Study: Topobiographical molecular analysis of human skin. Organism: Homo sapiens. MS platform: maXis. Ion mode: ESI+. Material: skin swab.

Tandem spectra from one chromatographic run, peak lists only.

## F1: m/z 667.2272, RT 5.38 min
    95.0840,3
    105.0338,6
    107.0873,4
    149.0600,5
    178.0885,3
    195.1263,4
    199.1735,12
    337.1080,3
    351.1831,4
    351.2117,3
    353.0778,100
    354.0815,24
    355.0801,9
    356.0879,4
    357.1599,4
    574.2151,4
    648.3412,3
    664.3356,4

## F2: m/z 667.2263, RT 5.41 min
    145.1019,7
    177.1109,6
    199.1685,6
    212.1366,7
    274.1783,6
    331.1801,6
    334.0881,7
    335.2993,7
    337.1040,17
    351.1118,9
    352.0870,7
    353.0794,100
    353.2223,7
    354.0845,29
    355.0769,18
    657.4603,6
    665.3058,7
    665.3557,7

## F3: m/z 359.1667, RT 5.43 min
    93.0747,5
    105.0336,45
    106.0375,7
    111.0446,6
    149.0596,100
    150.0642,12
    163.0761,62
    164.0791,6
    185.0807,5
    209.0007,6
    214.0754,5
    214.1802,5
    286.1914,6
    313.0833,5
    322.3183,5
    323.3074,7
    324.2340,6
    343.2473,7

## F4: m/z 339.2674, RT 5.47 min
    97.9698,4
    107.0862,3
    134.9866,4
    141.9555,3
    146.1119,3
    158.0075,3
    193.0712,3
    201.0218,4
    202.1509,3
    210.0597,4
    211.1012,5
    245.1946,4
    257.0941,3
    265.1319,3
    277.1193,4
    321.2765,3
    337.1052,100
    337.1893,5

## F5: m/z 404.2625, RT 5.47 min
    95.0492,4
    107.0503,8
    109.0289,4
    135.0809,25
    173.1007,5
    183.0738,4
    188.1360,4
    191.1072,100
    191.1834,4
    192.1095,14
    211.9282,4
    227.1300,4
    237.1498,94
    238.1497,9
    325.2012,4
    333.9828,4
    353.2631,4
    369.2029,6

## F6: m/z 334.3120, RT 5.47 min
    105.0330,22
    106.0375,7
    115.0747,4
    141.1300,5
    144.1456,4
    149.0594,100
    149.1290,6
    150.0609,13
    151.0648,5
    179.1401,7
    188.1197,4
    207.1795,6
    217.1289,5
    245.2274,8
    263.2386,11
    281.2515,6
    299.2580,10
    332.3170,12

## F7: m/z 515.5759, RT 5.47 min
    121.0844,5
    133.1014,6
    145.0660,5
    145.1019,7
    191.1065,5
    229.0927,5
    240.2705,7
    258.2788,100
    259.2806,19
    261.2292,5
    355.1639,5
    418.1794,7
    421.1771,6
    434.1526,5
    480.3412,6
    481.1564,5
    513.2638,7
    513.3611,7

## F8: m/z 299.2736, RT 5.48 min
    103.0754,9
    109.1000,14
    111.1174,11
    137.1356,11
    145.1187,11
    179.1465,10
    239.1245,12
    239.2362,12
    253.2500,13
    254.2789,22
    257.2462,65
    258.2481,13
    266.2826,14
    275.2562,25
    276.1616,11
    276.2607,14
    282.2761,15
    284.2941,100

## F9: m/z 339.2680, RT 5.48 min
    107.0471,4
    111.1189,5
    128.1548,6
    146.9687,4
    151.1069,4
    157.1215,4
    159.9710,4
    172.9445,4
    187.0685,4
    199.0730,4
    211.1965,4
    240.1340,5
    247.1504,4
    253.1152,4
    259.1638,6
    295.1838,5
    318.1587,6
    337.1059,100

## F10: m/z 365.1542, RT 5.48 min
    103.0573,96
    105.0339,96
    108.0388,96
    117.0946,100
    123.1231,96
    177.0897,87
    178.0779,83
    201.0781,100
    210.0481,96
    215.1530,91
    217.1464,96
    218.1202,83
    221.0723,91
    251.0413,87
    285.2670,100
    342.1379,91
    350.1348,91
    363.2538,100

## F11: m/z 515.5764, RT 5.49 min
    107.0882,7
    135.0767,9
    144.1065,8
    158.0574,7
    183.1007,8
    189.1245,8
    215.1763,8
    247.1223,7
    258.2790,100
    259.2814,15
    262.0685,7
    306.2191,8
    308.1391,7
    326.2956,7
    347.0205,7
    416.3192,8
    427.2085,8
    466.6920,7

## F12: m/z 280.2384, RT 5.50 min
    81.8950,71
    91.0564,60
    105.0326,69
    105.0741,100
    121.0999,69
    123.0768,71
    127.0746,80
    135.0814,57
    137.1295,57
    145.1019,74
    147.1254,83
    167.1041,66
    175.1511,97
    185.1213,63
    195.1743,69
    235.1476,60
    253.1558,89
    260.1699,71

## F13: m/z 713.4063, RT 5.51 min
    125.0976,53
    129.0544,53
    147.0941,53
    202.1198,56
    205.1185,51
    205.1555,51
    227.2128,60
    247.0255,53
    274.1707,53
    344.2079,58
    380.1684,53
    401.2222,58
    423.2032,53
    441.2082,100
    495.2613,84
    674.3700,72
    706.7179,51
    711.8539,58

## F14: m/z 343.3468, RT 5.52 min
    99.0820,10
    105.0321,51
    143.0639,11
    163.0765,100
    164.0775,21
    224.1067,11
    243.1410,12
    245.0078,11
    247.2098,11
    255.2316,23
    271.2233,11
    282.2786,33
    283.2844,15
    299.3142,11
    302.1759,10
    326.2988,23
    327.2479,15
    341.1349,12

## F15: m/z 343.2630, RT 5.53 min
    95.0840,9
    105.0337,39
    139.1131,10
    141.9626,6
    159.9702,9
    163.0747,100
    164.0773,16
    167.1785,8
    185.1227,7
    199.1748,7
    226.2234,7
    229.1979,6
    255.2332,10
    282.1573,7
    282.2797,17
    285.1797,6
    341.1263,15
    341.3549,6

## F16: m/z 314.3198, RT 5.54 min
    95.0879,8
    105.0338,34
    114.0956,9
    134.9842,9
    144.9343,9
    149.0221,9
    149.0601,100
    150.0651,14
    152.1105,9
    181.1179,9
    195.1346,10
    201.1288,9
    277.1787,11
    294.2145,9
    294.2758,9
    296.2950,60
    297.3004,14
    312.3197,24

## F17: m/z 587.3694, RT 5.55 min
    107.0869,17
    125.0963,37
    227.1265,65
    228.1343,13
    229.1358,10
    284.1906,25
    289.1433,81
    381.2244,16
    397.2224,53
    398.2254,10
    399.2382,100
    400.2401,25
    415.2296,72
    551.3195,27
    552.3239,10
    569.3318,61
    570.3303,24
    571.3314,11

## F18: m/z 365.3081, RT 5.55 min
    133.0848,100
    151.0989,65
    153.0905,32
    153.1298,34
    161.0332,30
    177.1223,35
    191.1091,28
    195.1235,48
    225.1048,28
    228.0976,27
    239.1446,44
    265.1868,34
    276.1932,30
    299.2351,27
    314.9044,28
    322.2273,34
    323.1142,38
    341.1279,69

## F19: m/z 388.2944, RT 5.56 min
    105.0733,43
    147.0169,53
    149.0249,36
    150.9627,41
    157.0890,34
    167.0359,38
    168.0382,38
    176.1833,45
    241.1116,47
    260.2083,43
    305.1082,50
    323.1159,36
    339.2388,40
    341.1299,100
    345.1600,36
    351.2889,38
    359.1368,57
    361.1462,34

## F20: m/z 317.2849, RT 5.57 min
    105.0339,27
    109.1010,16
    125.1325,23
    135.1164,18
    141.1275,23
    147.1170,24
    149.0592,100
    151.1149,20
    155.1427,51
    169.1260,15
    171.1009,16
    179.1786,15
    245.2265,51
    246.2309,16
    253.2519,17
    263.2372,31
    281.2490,32
    299.2570,22

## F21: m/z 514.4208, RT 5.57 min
    91.0526,11
    169.1974,11
    170.1893,10
    177.1127,35
    178.1230,11
    209.1557,10
    215.1998,31
    221.1342,37
    259.2276,16
    309.1938,15
    321.2549,17
    353.2105,10
    384.7755,13
    480.2798,14
    497.3671,100
    498.3672,28
    499.3699,21
    503.9043,10

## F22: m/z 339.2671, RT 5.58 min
    133.0738,12
    141.9530,12
    203.0847,12
    257.2487,10
    273.1815,12
    297.0448,13
    317.1699,13
    323.1187,16
    323.2177,12
    337.1047,100
    337.1437,13
    337.2336,55

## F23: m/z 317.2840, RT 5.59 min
    105.0324,25
    109.1015,14
    119.0858,14
    123.1166,15
    133.1030,17
    141.1265,43
    149.0591,100
    150.0651,22
    151.1136,14
    155.1432,19
    161.1340,15
    175.1503,18
    245.2260,28
    253.2490,28
    263.2363,28
    281.2477,40
    297.2965,26
    299.2591,20

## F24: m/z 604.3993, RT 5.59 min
    109.1011,20
    125.0973,12
    177.1115,16
    227.1292,47
    245.1358,14
    265.1642,16
    309.1868,12
    381.2288,16
    397.2189,23
    399.2372,55
    415.2331,58
    416.2378,14
    569.3321,58
    571.3443,17
    585.4202,39
    586.4207,14
    587.4303,14
    602.4471,100

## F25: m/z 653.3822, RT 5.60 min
    133.0876,12
    135.1228,31
    141.0921,12
    171.1225,13
    201.1259,11
    221.1401,12
    227.1317,23
    248.2141,12
    337.1068,48
    342.1855,14
    363.2309,11
    399.2331,12
    416.2392,11
    463.2748,11
    472.3394,11
    480.1927,13
    517.2826,11
    651.4279,100

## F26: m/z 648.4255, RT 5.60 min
    133.0853,14
    177.1133,11
    189.1134,9
    215.1990,10
    227.1260,14
    255.1585,9
    337.1046,22
    415.2355,22
    416.2353,9
    425.2545,12
    443.2643,27
    595.3470,14
    596.3583,14
    613.3555,19
    614.3632,8
    629.4439,34
    630.4496,15
    646.4737,100

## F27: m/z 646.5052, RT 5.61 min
    133.0848,17
    177.1113,12
    221.1401,15
    227.1280,13
    255.1584,23
    259.2315,20
    337.1061,32
    363.1495,15
    415.2338,20
    425.2479,14
    443.2631,40
    444.2736,23
    541.3932,13
    585.4189,12
    613.3559,47
    614.3658,14
    629.4470,100
    630.4476,24

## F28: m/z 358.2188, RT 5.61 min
    105.0335,28
    107.0492,12
    107.0853,19
    111.0727,8
    115.0554,9
    121.0668,9
    161.0966,17
    163.0746,42
    164.0763,15
    191.1073,100
    192.1100,27
    236.0904,10
    265.2514,9
    279.1516,10
    325.2348,8
    338.2177,8
    356.2863,8
    356.3491,12

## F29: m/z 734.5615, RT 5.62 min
    133.0821,37
    135.0979,31
    175.1292,29
    177.1148,35
    199.1206,32
    219.1078,32
    221.1472,31
    227.1979,31
    266.1783,32
    371.2209,51
    393.2414,29
    398.2565,31
    623.3409,32
    717.4990,100
    727.3838,31
    731.4370,32
    732.3878,47
    732.5448,87

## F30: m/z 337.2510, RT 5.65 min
    92.9864,56
    105.0692,56
    123.0459,59
    133.1029,74
    141.1205,56
    184.0731,56
    220.1420,59
    251.0727,62
    271.1185,62
    277.1820,65
    325.1376,74
    335.1135,100
    335.2263,62

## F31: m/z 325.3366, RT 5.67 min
    97.0756,32
    111.0455,18
    125.1040,21
    135.1182,27
    141.1006,48
    149.1434,21
    163.1111,17
    183.1517,19
    201.1880,20
    216.0287,18
    243.2330,20
    249.2677,21
    267.2668,36
    278.0897,19
    281.3003,19
    285.2783,100
    286.2862,44
    303.2870,42

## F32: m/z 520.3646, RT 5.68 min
    104.1065,64
    121.0975,22
    125.0003,47
    127.0072,26
    133.0876,24
    157.1199,39
    163.0767,75
    164.0789,21
    184.0740,100
    199.1671,28
    221.1154,30
    263.1993,23
    331.1906,23
    361.2670,24
    408.2856,26
    502.3269,40
    508.0007,34
    518.3970,30

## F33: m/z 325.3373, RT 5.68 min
    97.0751,26
    97.1128,17
    113.1251,15
    125.1054,15
    135.0813,15
    141.1025,42
    167.0706,15
    170.1115,16
    209.1902,15
    209.8694,15
    231.2220,17
    241.1146,16
    267.2643,18
    281.2889,49
    282.3005,16
    285.2766,100
    286.2858,16
    293.2114,15

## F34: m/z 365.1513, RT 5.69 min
    127.1103,100
    164.0762,81
    181.1634,92
    185.1428,77
    197.1896,73
    209.1155,73
    238.1723,81
    301.0054,77
    311.2459,81
    319.1381,77
    319.2187,62
    325.1974,85
    326.1446,73
    331.2104,85
    341.1639,77
    363.0566,77
    363.1431,85

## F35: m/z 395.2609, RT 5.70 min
    109.1015,34
    116.0706,37
    118.9152,27
    121.0844,28
    123.0818,39
    149.1281,27
    167.1040,32
    227.1947,27
    264.0645,30
    279.2314,31
    282.1192,30
    294.0952,34
    355.1173,31
    359.1540,28
    363.2516,25
    367.2025,21
    379.3029,100

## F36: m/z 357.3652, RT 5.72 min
    105.0349,7
    109.0620,5
    113.0595,4
    127.1497,5
    163.0742,33
    173.9395,5
    191.1068,4
    211.1474,5
    223.1671,5
    239.2444,4
    249.1161,5
    259.1894,4
    281.2184,5
    296.2941,100
    297.2965,24
    316.7205,6
    326.1124,4
    355.3652,5

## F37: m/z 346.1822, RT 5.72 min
    91.0541,8
    102.0888,7
    105.0339,7
    106.0476,6
    119.0501,26
    137.0246,6
    141.1347,6
    149.0587,23
    150.0617,10
    155.1613,6
    163.0750,65
    210.1288,6
    217.1933,6
    219.2050,7
    274.0135,7
    285.1193,6
    287.1034,6
    344.3530,100

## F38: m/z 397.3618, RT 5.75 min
    296.2952,100
    297.3003,24

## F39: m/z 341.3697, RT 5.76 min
    102.0888,17
    105.0345,48
    115.0891,20
    155.1433,55
    159.0839,19
    163.0753,100
    171.1010,18
    191.1010,20
    233.1864,20
    236.1792,18
    253.1468,19
    257.1482,19
    261.2131,18
    290.2348,18
    294.2836,20
    296.2912,54
    303.2622,18
    309.2465,21

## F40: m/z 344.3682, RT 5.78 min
    95.0840,19
    105.0345,33
    163.0765,100
    164.0767,45
    185.1131,19
    209.0610,22
    233.1921,22
    234.1913,19
    255.2262,20
    281.2484,20
    296.2061,18
    297.2940,28
    314.0866,23
    325.2765,19
    326.2346,21
    328.0797,17
    342.3594,21

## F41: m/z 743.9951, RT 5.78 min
    133.0838,24
    151.1085,13
    227.1999,100
    228.2022,26
    229.2052,9
    305.1645,11
    421.3394,32
    445.4011,9
    481.2603,11
    531.3589,9
    680.4241,9
    732.9575,17
    734.1939,9
    735.4460,9
    741.0023,21
    741.4854,59
    741.9805,73
    742.4803,27

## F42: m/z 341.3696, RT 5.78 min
    102.0989,27
    105.0336,90
    125.1322,30
    131.0792,28
    133.0624,32
    155.0697,51
    155.1424,55
    156.1461,27
    163.0770,100
    193.1540,27
    239.2291,27
    255.0896,27
    296.2952,96
    297.2936,52
    305.2041,35
    313.7308,34
    323.2072,34
    339.7591,30

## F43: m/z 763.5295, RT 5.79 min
    133.0850,31
    177.1073,20
    183.1750,17
    227.1996,100
    228.2016,30
    245.1385,19
    419.2249,19
    437.2268,18
    540.3071,27
    551.3136,16
    755.4861,29
    757.4559,20
    758.2144,18
    758.4540,22
    760.4657,18
    760.5474,56
    761.0380,21
    761.5395,27

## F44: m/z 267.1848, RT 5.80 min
    98.9843,100
    107.0862,7
    116.9957,7
    123.1123,6
    124.1223,5
    135.1206,8
    155.0463,22
    165.0569,5
    189.0890,5
    196.0077,7
    203.0282,6
    209.0898,5
    211.1085,19
    223.2043,4
    225.2481,5

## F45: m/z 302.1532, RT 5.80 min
    105.0339,31
    106.0367,9
    135.9330,4
    151.1411,4
    162.8853,4
    163.0752,100
    164.0762,11
    184.0597,6
    205.0957,7
    221.0664,5
    228.1337,4
    255.2099,5
    265.2225,4
    285.2744,6

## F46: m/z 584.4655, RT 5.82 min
    227.2025,30
    296.3311,11
    310.1771,12
    311.6934,21
    340.3578,27
    341.3681,11
    346.2981,11
    358.3349,12
    388.3385,20
    402.3578,11
    416.3726,17
    424.2907,13
    428.4108,20
    468.3113,11
    575.9231,100
    576.4262,43
    576.9246,29
    577.4226,12

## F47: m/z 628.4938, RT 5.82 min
    227.1995,50
    307.0923,19
    340.3552,47
    365.1318,21
    374.3259,20
    388.3396,18
    399.7420,15
    403.3616,18
    404.3423,20
    416.3723,32
    560.4935,25
    573.3342,20
    606.5217,15
    619.9492,100
    620.4529,38
    622.8895,16
    626.7361,23
    626.9004,23

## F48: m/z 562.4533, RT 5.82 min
    133.0873,12
    227.1991,11
    292.2162,7
    296.3300,15
    311.6921,20
    340.3558,15
    341.3632,11
    374.3290,12
    375.3288,8
    402.3546,10
    416.3638,8
    553.9109,100
    554.4138,63
    554.9138,15
    555.0122,8
    555.3461,8
    560.4911,8
    560.6908,8

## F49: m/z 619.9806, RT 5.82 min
    133.0865,29
    163.0792,25
    221.1403,28
    227.1992,69
    337.1052,77
    338.1055,65
    340.3585,45
    344.3147,33
    374.3271,42
    586.9083,53
    594.8988,26
    614.4070,30
    616.9142,43
    617.2899,100
    617.4164,42
    617.9279,30
    618.3689,31
    618.4122,36

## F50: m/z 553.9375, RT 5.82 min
    227.1267,28
    227.2033,45
    258.7351,36
    340.3579,100
    344.3195,29
    346.2876,32
    360.3129,67
    372.3419,39
    374.3243,28
    390.3401,35
    402.3604,39
    416.3704,64
    434.8384,27
    509.8804,33
    531.8848,35
    550.8732,42
    551.3820,30
    551.8712,42

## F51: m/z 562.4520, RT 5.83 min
    311.6927,17
    340.3570,29
    361.3124,12
    374.3245,20
    388.7913,15
    403.3572,20
    416.3727,14
    417.3672,16
    452.7768,20
    472.4298,14
    517.4426,11
    553.9106,100
    554.4119,70
    554.9117,18
    554.9985,20
    557.3287,13
    560.3608,13
    560.4841,15

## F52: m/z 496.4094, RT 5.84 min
    133.0869,4
    184.0735,16
    296.3319,4
    313.2722,3
    340.3548,9
    344.3132,4
    380.2593,4
    388.3439,5
    404.3294,4
    416.3753,4
    417.3786,4
    428.4051,4
    446.3839,4
    466.3591,3
    487.8698,100
    488.3727,33
    488.8731,19
    489.3759,5

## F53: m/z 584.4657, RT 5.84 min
    177.1161,19
    227.1994,44
    296.3322,18
    340.3640,31
    360.3093,20
    374.3311,14
    388.3375,29
    402.3565,16
    432.3646,27
    432.6995,15
    468.3039,18
    472.4366,17
    478.7867,14
    512.3458,14
    560.4908,17
    575.9225,100
    576.4221,56
    576.9304,17

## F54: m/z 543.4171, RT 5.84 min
    133.0841,13
    227.2001,28
    292.2102,12
    296.3324,10
    302.7630,8
    311.6908,13
    340.3561,18
    374.3268,10
    481.2652,9
    531.8965,59
    532.3990,62
    532.9015,35
    533.4023,11
    539.0134,11
    540.4099,71
    540.9141,100
    541.3627,15
    541.4110,50

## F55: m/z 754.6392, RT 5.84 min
    140.1091,25
    160.1319,44
    204.1564,50
    211.0722,24
    227.1991,89
    228.2023,56
    248.1877,66
    296.3311,100
    297.3311,29
    336.2362,25
    424.2967,26
    430.3925,25
    530.3558,32
    567.3089,25
    739.8610,25
    748.9795,25
    751.4437,26
    752.4560,49

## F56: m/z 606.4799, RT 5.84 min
    186.0800,26
    196.0856,30
    227.1994,100
    228.2047,48
    261.1116,33
    295.2304,35
    358.3268,26
    380.2612,29
    476.4100,40
    584.1481,29
    597.9378,89
    598.4459,99
    598.9363,30
    600.8802,30
    603.3200,40
    603.3740,29
    604.3566,41
    604.3973,35

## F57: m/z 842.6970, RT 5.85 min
    227.2000,24
    244.1439,10
    248.1839,11
    249.1924,13
    282.3172,11
    292.2112,31
    296.3318,100
    297.3347,17
    336.2379,52
    352.2299,10
    380.2620,26
    381.2764,12
    424.2876,27
    534.4675,11
    618.4096,13
    840.5178,13
    840.6269,15
    840.9967,10

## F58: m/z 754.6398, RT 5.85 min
    116.1062,18
    227.1993,35
    248.1852,38
    282.3182,17
    292.2096,54
    296.3320,100
    297.3326,31
    336.2388,20
    366.2506,22
    380.2670,22
    444.4038,22
    445.3925,16
    446.4139,16
    490.4552,18
    528.3292,18
    530.3499,16
    723.4376,21
    752.9321,29

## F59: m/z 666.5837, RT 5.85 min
    116.1063,41
    143.0638,21
    148.0383,23
    160.1376,22
    220.1633,28
    227.1198,21
    227.2013,100
    248.1917,44
    249.1940,24
    283.3174,21
    292.2117,31
    295.3136,22
    296.3321,90
    312.3190,23
    380.2495,22
    415.2489,23
    519.4102,21
    658.4199,22

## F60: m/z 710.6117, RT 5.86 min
    109.0952,15
    110.0734,15
    168.1078,16
    191.1476,15
    227.1995,93
    282.3140,20
    292.2144,45
    296.3311,100
    308.2019,16
    336.2399,61
    365.1376,21
    380.2534,21
    400.3765,19
    430.3867,19
    486.3303,21
    578.4726,15
    707.4124,24
    708.5580,20

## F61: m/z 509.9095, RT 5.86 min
    142.0573,42
    227.2009,100
    231.1494,41
    268.2975,47
    276.1536,39
    340.3513,48
    344.3121,55
    368.7980,41
    372.3573,52
    402.3564,47
    432.3629,53
    442.2763,44
    461.4880,44
    484.8215,38
    502.5932,45
    506.8517,56
    507.3288,55
    508.3371,39

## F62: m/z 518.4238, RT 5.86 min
    104.1075,20
    239.1490,13
    302.2761,9
    340.3533,14
    388.3405,12
    390.8364,9
    397.8005,9
    416.3637,10
    437.3688,10
    445.4261,9
    482.9502,9
    507.5099,10
    509.8853,100
    510.3842,55
    510.8871,25
    511.3777,13
    511.6595,11
    515.3553,10

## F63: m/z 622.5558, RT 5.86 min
    146.0926,46
    215.9235,39
    227.1988,89
    248.1891,100
    255.1435,48
    258.8406,51
    259.1670,43
    283.1654,38
    295.1564,39
    296.3340,54
    400.3781,43
    415.2570,43
    443.2929,41
    518.4501,39
    530.2502,39
    562.6494,48
    619.3448,52
    620.4456,43

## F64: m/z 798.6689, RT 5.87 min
    116.1080,20
    121.1062,20
    221.1343,20
    227.2015,36
    292.2092,20
    296.3312,100
    297.3315,35
    336.2358,60
    337.2424,29
    338.2288,21
    371.2355,19
    380.2631,34
    424.9799,21
    490.4400,22
    531.3266,19
    574.3712,36
    713.4033,19
    795.5456,61

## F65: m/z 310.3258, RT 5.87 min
    91.0564,54
    105.0345,56
    106.0640,62
    109.1056,56
    111.0853,54
    135.0464,54
    139.0732,54
    151.0952,74
    153.0290,54
    162.9081,56
    249.2253,59
    261.1295,59
    275.1996,95
    277.2209,100
    280.3002,100
    291.1983,69
    292.3013,97
    293.2163,100

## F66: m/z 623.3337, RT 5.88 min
    116.1070,89
    227.2003,77
    228.2027,57
    288.1621,51
    290.7192,51
    296.1854,60
    296.3338,100
    297.1580,51
    311.2564,53
    325.1377,81
    328.3161,51
    399.2888,47
    401.2379,47
    477.8648,51
    480.2407,49
    608.4238,51
    620.4158,57
    621.5107,68

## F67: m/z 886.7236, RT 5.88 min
    95.0472,38
    99.0463,40
    107.0799,38
    143.1257,44
    151.0726,38
    249.0884,40
    251.0822,42
    296.3316,100
    297.3320,67
    307.2288,42
    336.2370,71
    370.3657,92
    384.9901,40
    424.2932,40
    484.1830,42
    499.2647,44
    652.5700,42
    676.4518,40

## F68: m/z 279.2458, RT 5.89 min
    95.0849,58
    109.1005,84
    121.1007,44
    123.1171,100
    137.1335,64
    145.1011,33
    149.0948,28
    149.1319,37
    161.1338,29
    163.1074,27
    167.1073,32
    187.1472,40
    195.1382,41
    205.1582,42
    209.1514,69
    223.1656,41
    243.2097,32
    261.2186,31

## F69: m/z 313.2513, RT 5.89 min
    105.0343,73
    107.0696,18
    115.0746,20
    124.1178,19
    149.0211,20
    149.0597,100
    150.0615,19
    151.1532,18
    160.1110,20
    167.0705,20
    167.1065,18
    174.0336,22
    180.1025,21
    183.1370,36
    211.1762,20
    266.2497,18
    281.3016,23
    311.3125,19

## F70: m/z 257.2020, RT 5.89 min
    103.0733,42
    107.0882,49
    109.1014,38
    115.0758,44
    125.0943,42
    131.1087,45
    133.1013,49
    135.1205,38
    141.1228,40
    143.0852,49
    147.1157,40
    153.1298,49
    163.0768,71
    187.1119,40
    197.0963,42
    212.1260,60
    223.1165,40
    227.1435,100

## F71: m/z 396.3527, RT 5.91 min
    133.0843,22
    138.0972,8
    152.1007,9
    153.0904,9
    155.0994,8
    177.1133,25
    185.1880,21
    195.1235,8
    221.1438,18
    229.2191,11
    239.1497,58
    240.1536,19
    273.2408,12
    296.2970,10
    335.2703,12
    362.2464,8
    379.3051,100
    380.3049,11

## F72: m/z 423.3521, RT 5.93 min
    89.0565,5
    133.0850,40
    134.0890,13
    141.1639,8
    157.0990,5
    161.1165,5
    177.1118,25
    185.1911,9
    199.1263,6
    229.2178,12
    243.0945,6
    247.1879,7
    253.1541,8
    265.2482,13
    283.1731,31
    322.3092,100
    323.3150,12
    405.2023,6

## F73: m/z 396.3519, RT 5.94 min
    117.0882,5
    133.0874,37
    134.0860,6
    141.1636,6
    151.0950,3
    177.1120,16
    178.1125,3
    185.1899,11
    195.1238,6
    221.1409,5
    229.2156,9
    239.1494,51
    240.1544,6
    273.2437,6
    296.2899,3
    379.3059,100
    380.3091,32
    381.3115,3

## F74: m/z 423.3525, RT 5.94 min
    109.1004,5
    133.0864,29
    141.1632,7
    177.1099,27
    185.1930,5
    195.1245,7
    221.1406,6
    229.2149,30
    239.1481,12
    273.2426,11
    283.1733,15
    283.2057,5
    284.1753,10
    291.2492,7
    322.3103,100
    323.1644,5
    323.3129,25
    420.2867,6
